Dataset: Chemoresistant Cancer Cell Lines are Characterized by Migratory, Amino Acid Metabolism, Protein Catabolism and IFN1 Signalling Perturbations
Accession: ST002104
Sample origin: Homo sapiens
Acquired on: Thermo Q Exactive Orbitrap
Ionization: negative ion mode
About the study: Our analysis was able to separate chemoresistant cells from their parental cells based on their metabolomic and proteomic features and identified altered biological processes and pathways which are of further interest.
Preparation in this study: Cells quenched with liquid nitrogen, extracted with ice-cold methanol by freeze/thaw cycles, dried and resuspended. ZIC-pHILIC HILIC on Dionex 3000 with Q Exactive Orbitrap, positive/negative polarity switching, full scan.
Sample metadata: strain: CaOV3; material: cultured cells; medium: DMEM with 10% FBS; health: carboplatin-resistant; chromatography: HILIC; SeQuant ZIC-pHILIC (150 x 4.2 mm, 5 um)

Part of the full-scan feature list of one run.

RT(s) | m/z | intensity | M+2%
849 | 368.3828 | 6.1e6 | -
849 | 537.8314 | 5.4e6 | -
850 | 334.8955 | 1.2e8 | -
850 | 665.7770 | 1.2e7 | -
851 | 294.9030 | 1.4e8 | -
851 | 206.9495 | 4.0e7 | -
851 | 718.7591 | 1.7e7 | -
851 | 140.9779 | 1.4e7 | -
851 | 908.7058 | 7.2e6 | -
851 | 229.9348 | 4.9e6 | -
851 | 696.7761 | 4.7e6 | -
852 | 484.8492 | 3.2e7 | -
852 | 930.6880 | 1.7e7 | -
852 | 546.8207 | 1.6e7 | -
852 | 1014.6696 | 8.2e6 | -
852 | 663.8050 | 4.9e6 | -
853 | 824.7235 | 4.0e7 | -
854 | 685.7761 | 1.0e7 | -
854 | 348.3868 | 9.2e6 | -
854 | 568.8314 | 9.0e6 | -
854 | 632.7944 | 7.8e6 | -
854 | 652.8159 | 4.7e6 | -
855 | 612.7951 | 5.3e7 | -
855 | 453.8491 | 7.2e6 | -
855 | 401.3687 | 7.1e6 | -
855 | 791.7405 | 6.8e6 | -
856 | 440.8594 | 4.0e7 | -
856 | 401.8700 | 9.9e6 | -
856 | 590.8133 | 8.5e6 | -
856 | 1036.6517 | 6.2e6 | -
857 | 336.8949 | 9.7e6 | -
857 | 183.9836 | 4.8e6 | -
858 | 738.7577 | 8.8e6 | -
861 | 271.9373 | 9.1e6 | -
861 | 205.9656 | 7.9e6 | -
862 | 89.0242 | 1.3e7 | -
863 | 223.7979 | 9.0e6 | -
863 | 221.8002 | 6.2e6 | -
863 | 225.7955 | 5.1e6 | -
864 | 130.0619 | 8.4e6 | -
